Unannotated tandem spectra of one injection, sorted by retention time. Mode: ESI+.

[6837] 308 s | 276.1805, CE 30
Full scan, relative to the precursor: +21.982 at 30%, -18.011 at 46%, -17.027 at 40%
strong (>30%): 69.9231 71.0036 171.1019 241.1381

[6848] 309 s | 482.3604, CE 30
strong (>30%): 72.9301 75.0440 86.8943 88.1121 89.0597 101.8488 133.0859 155.0109 167.9969 177.1125 283.1725 292.3362

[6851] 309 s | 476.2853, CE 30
strong (>30%): 59.0604 69.5154 73.2922 83.4786 88.1117 127.8217 282.5078

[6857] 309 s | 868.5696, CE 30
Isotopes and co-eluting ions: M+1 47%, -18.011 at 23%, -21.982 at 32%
strong (>30%): 184.0731
weak (<5%): 125.0005 184.0522 845.8913 850.5501 868.5613

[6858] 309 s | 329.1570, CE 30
strong (>30%): 69.5652 79.0347 92.6146 329.1571

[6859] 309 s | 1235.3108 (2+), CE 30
strong (>30%): 184.1695 1235.3153
medium (5-30%): 185.1733 202.1080 252.3935 284.1851 285.1812 385.2665 467.3486 668.4450 669.4434 750.5263 759.9969 801.0478 901.0649 951.6166 1084.2191 1084.7175 1719.0856 2002.2561 2046.9722 2285.4729

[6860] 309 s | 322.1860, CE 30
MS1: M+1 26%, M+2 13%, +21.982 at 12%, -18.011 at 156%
strong (>30%): 78.6469 153.2457 191.5730 196.7854 275.7536

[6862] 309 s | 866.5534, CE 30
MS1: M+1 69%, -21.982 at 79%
strong (>30%): 184.0731
medium (5-30%): 184.0524 329.0308 683.4746
weak (<5%): 119.9528

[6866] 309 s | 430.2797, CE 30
strong (>30%): 66.6633 88.1122 360.3489
medium (5-30%): 82.7055 84.6665 140.5556 361.5630

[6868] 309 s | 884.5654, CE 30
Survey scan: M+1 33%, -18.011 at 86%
strong (>30%): 184.0732
medium (5-30%): 185.0770
weak (<5%): 104.7475 168.2934 238.6402

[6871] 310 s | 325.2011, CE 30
strong (>30%): 62.9078 110.8411 123.0811 138.9324 145.9053 227.9442 276.9047 289.2618

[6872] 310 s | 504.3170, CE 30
strong (>30%): 88.1121 461.3054
medium (5-30%): 109.1017 138.9554 312.3323

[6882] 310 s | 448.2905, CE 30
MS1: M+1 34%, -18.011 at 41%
strong (>30%): 88.1118
medium (5-30%): 97.0649 178.1513 289.7951

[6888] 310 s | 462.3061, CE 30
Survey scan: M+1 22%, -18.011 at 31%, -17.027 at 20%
strong (>30%): 55.3841 88.1122 97.0643 123.1653 226.5017

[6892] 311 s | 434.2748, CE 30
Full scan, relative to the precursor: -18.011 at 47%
strong (>30%): 74.0965 88.1120
medium (5-30%): 149.0233 197.9032

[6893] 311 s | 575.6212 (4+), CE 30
strong (>30%): 202.1076 216.1236 334.7276 575.6197
medium (5-30%): 284.1861 284.6826 391.7448 426.2794 430.0240 485.2867 545.0130 717.9636 774.9680 1966.9185 2275.3911

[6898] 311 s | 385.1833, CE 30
strong (>30%): 97.0647 102.1279 109.0646 126.0674 155.9056 189.9156 373.8571

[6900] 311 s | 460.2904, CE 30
strong (>30%): 59.0604 88.1120 102.0909 102.1273 119.0854 123.1171 202.1084 302.1013

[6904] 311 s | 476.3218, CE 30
strong (>30%): 74.8817 88.1121 102.1280 155.1298 360.8210

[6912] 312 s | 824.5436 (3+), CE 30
strong (>30%): 184.0731 824.5388
medium (5-30%): 184.1705 202.1070 385.2710 485.2841 618.4076 723.4786 790.5189 1143.7334 1152.7351
weak (<5%): 184.0520 284.1852 285.1828 376.2720 476.3186 476.8198 618.9120 659.9533 1002.1454 1144.2410 1435.9240

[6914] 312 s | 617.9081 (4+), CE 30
strong (>30%): 334.7273 617.9072
medium (5-30%): 184.1701 202.1080 284.1860 284.6827 285.1829 325.7229 335.2289 375.7657 476.3179 485.2882 506.6675 585.3769 593.1369 601.0579 717.9636 718.4620 762.1509 768.4713 860.0585 868.5530

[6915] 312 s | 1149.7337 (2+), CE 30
strong (>30%): 166.1591 202.1077 216.1229 285.1805
medium (5-30%): 184.1700 298.2010 367.2588 385.2708 485.2867 499.3047 568.3600 668.4522 759.9963 901.5795 999.6414 1151.7185 1719.0935 1833.1254 1834.1232 2002.2179 2003.2612 2116.3418

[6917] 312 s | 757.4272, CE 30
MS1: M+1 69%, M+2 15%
strong (>30%): 184.0733
medium (5-30%): 119.0858 225.2872 345.1565

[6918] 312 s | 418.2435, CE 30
strong (>30%): 59.0601 88.1120 102.1273 110.9436 115.9039 120.0811 255.2493

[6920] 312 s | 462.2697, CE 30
strong (>30%): 59.0603 88.1119 97.9380 102.1279 211.9802 385.8437

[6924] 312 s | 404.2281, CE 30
strong (>30%): 52.9370 88.1122 97.0648 111.0289

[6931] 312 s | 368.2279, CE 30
strong (>30%): 59.7159 71.4172 123.8080 196.9054

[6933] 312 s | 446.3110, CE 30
strong (>30%): 88.1119 102.1278 200.0475
medium (5-30%): 109.9071 309.7516

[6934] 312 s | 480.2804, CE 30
strong (>30%): 88.1119
medium (5-30%): 59.7150 71.1901 73.1159 89.1156 136.4260

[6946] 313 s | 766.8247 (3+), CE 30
strong (>30%): 202.1071 216.1230 766.8261
medium (5-30%): 166.1587 184.0728 284.1854 285.1818 325.7238 432.7813 476.3180 485.2859 533.3334 533.8406 617.9066 695.7857 696.1180 768.4661 868.5571 1001.1339 1001.6396 1058.6517 1151.7296

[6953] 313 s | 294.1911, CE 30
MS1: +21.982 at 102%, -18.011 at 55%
strong (>30%): 77.0537 83.9924 210.8403 262.2525

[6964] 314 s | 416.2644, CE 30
strong (>30%): 56.9569 88.1119 111.0809 176.2098 239.0611 382.3036

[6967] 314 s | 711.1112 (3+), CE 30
strong (>30%): 202.1079 216.1230 711.1118
medium (5-30%): 184.0732 217.1287 284.1848 285.1819 293.5419 298.2004 391.7420 432.7857 485.2837 486.2928 533.3306 533.8347 639.0709 639.4064 639.7427 916.5741 917.0606 982.5948 1377.2129

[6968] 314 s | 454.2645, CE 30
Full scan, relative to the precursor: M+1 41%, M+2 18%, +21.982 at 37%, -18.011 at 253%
strong (>30%): 52.1102 64.7900 71.7521 83.5697 165.9050 182.7209 233.6732

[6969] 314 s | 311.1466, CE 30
strong (>30%): 123.1160 149.1305 191.1148 311.1480

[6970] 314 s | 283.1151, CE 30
strong (>30%): 72.2737 87.8014 88.8187 110.0027 135.1161 214.6701

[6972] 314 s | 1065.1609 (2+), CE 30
strong (>30%): 216.1228 285.1802 298.2016 1065.1724
medium (5-30%): 166.1593 202.1086 367.2596 391.7454 426.2737 432.7837 485.2857 499.3009 533.3348 581.3763 675.4312 716.4635 817.0136 958.6129 1066.6682 1832.1216 1833.1246 1834.1606

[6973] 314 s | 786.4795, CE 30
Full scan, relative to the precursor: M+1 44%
strong (>30%): 88.1120 184.0731
weak (<5%): 87.9278 103.8803 332.0211 645.4979 729.0330

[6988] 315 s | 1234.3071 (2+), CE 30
strong (>30%): 184.1692 1234.3145 1235.8112
medium (5-30%): 202.1079 284.1868 285.1807 302.1976 385.2695 467.3481 668.4519 750.5176 800.5258 942.1308 1042.6857 1043.1760 1084.2161 1184.7834 1435.8977 1719.0890 2002.2600 2285.4465 2286.3972

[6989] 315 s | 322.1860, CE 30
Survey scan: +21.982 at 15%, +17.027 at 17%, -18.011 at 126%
strong (>30%): 54.6749 57.3861 68.6821 74.6279 121.7045 191.5003 194.9532

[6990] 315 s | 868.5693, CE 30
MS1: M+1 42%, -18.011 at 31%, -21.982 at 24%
strong (>30%): 184.0732
medium (5-30%): 185.0768 868.5720
weak (<5%): 124.9999 166.1598 184.0520 216.1233 685.4833

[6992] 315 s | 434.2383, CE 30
strong (>30%): 59.0606 74.0965 88.1117

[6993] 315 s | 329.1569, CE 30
strong (>30%): 52.6474 65.5185 73.1424 91.4982 232.5180 241.2599 308.1059 329.1614

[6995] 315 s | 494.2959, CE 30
strong (>30%): 58.9458 59.0606 97.0651 121.8516 123.1172 202.1080 229.7440 241.9560 246.1795 324.2715

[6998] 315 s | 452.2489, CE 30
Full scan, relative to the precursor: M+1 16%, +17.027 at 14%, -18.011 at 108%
strong (>30%): 60.8620 89.3759 133.0857 239.1497 399.6313

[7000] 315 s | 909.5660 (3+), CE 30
strong (>30%): 216.1232 909.5709
medium (5-30%): 202.1077 284.1841 285.1800 403.2170 485.2870 563.2318 726.1208 751.8640 837.8782 1215.2483

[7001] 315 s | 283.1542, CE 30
strong (>30%): 107.0987 209.0769 283.1563

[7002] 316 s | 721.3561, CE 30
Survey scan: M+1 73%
strong (>30%): 721.3544
medium (5-30%): 139.9991 184.0730 710.8698

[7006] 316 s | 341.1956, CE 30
strong (>30%): 209.0792 253.6160 270.4595 292.1139

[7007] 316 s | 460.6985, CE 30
strong (>30%): 59.0606 88.1121 102.1273 119.0855 123.1161 135.0799 202.1085 327.1523

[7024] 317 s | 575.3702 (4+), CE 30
strong (>30%): 202.1077 284.1841 334.7285 391.7420 485.2837 575.3685
medium (5-30%): 166.1616 216.1224 285.1840 318.9258 335.2269 464.8749 506.6674 526.3214 585.3742 668.4238

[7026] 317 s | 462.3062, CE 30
strong (>30%): 73.0789 88.1125 102.1275 108.8691 135.1027 135.1428 157.0873 431.9257

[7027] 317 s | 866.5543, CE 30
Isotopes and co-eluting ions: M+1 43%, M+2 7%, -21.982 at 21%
strong (>30%): 184.0733
medium (5-30%): 866.5475

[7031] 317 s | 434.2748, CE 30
strong (>30%): 70.9557 74.0967 88.1121 149.0240 161.0866 357.6981

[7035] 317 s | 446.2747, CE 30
strong (>30%): 88.1120
medium (5-30%): 58.3093 62.2764 92.2816 99.0706 167.1376 175.2372 175.6271 200.5540

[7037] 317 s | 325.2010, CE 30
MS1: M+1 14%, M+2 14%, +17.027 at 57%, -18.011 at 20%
strong (>30%): 50.9008 52.0666 121.1012

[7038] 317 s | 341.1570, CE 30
strong (>30%): 97.0649 114.4812 123.2195 341.1554

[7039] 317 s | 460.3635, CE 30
strong (>30%): 59.0605 88.1121 119.0855 143.0946 284.6839

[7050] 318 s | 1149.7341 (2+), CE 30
strong (>30%): 184.1695 216.1239 285.1826 1149.7401
medium (5-30%): 166.1586 202.1075 284.1858 298.2010 367.2584 385.2689 485.2878 499.2998 567.3651 568.3597 759.5000 768.4710 999.6474 1043.1742 1151.2473 1719.1194 1833.1174 2002.2667

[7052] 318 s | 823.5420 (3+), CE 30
strong (>30%): 184.0732 823.5433
medium (5-30%): 184.1696 202.1076 285.1799 375.7658 385.2682 476.3181 517.3555 517.8582 567.3671 617.9086 618.4106 695.4675 695.7881 722.8162 723.1462 868.5511 1142.7273 1143.7372 1151.7527 1152.7356

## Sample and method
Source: Caenorhabditis elegans
Mass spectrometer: Thermo Orbitrap ID-X Tribrid
Study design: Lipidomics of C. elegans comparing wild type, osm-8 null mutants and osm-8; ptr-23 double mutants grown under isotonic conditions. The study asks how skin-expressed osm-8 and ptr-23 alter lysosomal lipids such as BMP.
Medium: NGM plates with OP50, 51 mM NaCl
Material: whole worms (day 1 adults)
Genotype: osm-8(dr170) mutant
Method: positive mode lipidomics, C18
Time: day 1 adult
Project: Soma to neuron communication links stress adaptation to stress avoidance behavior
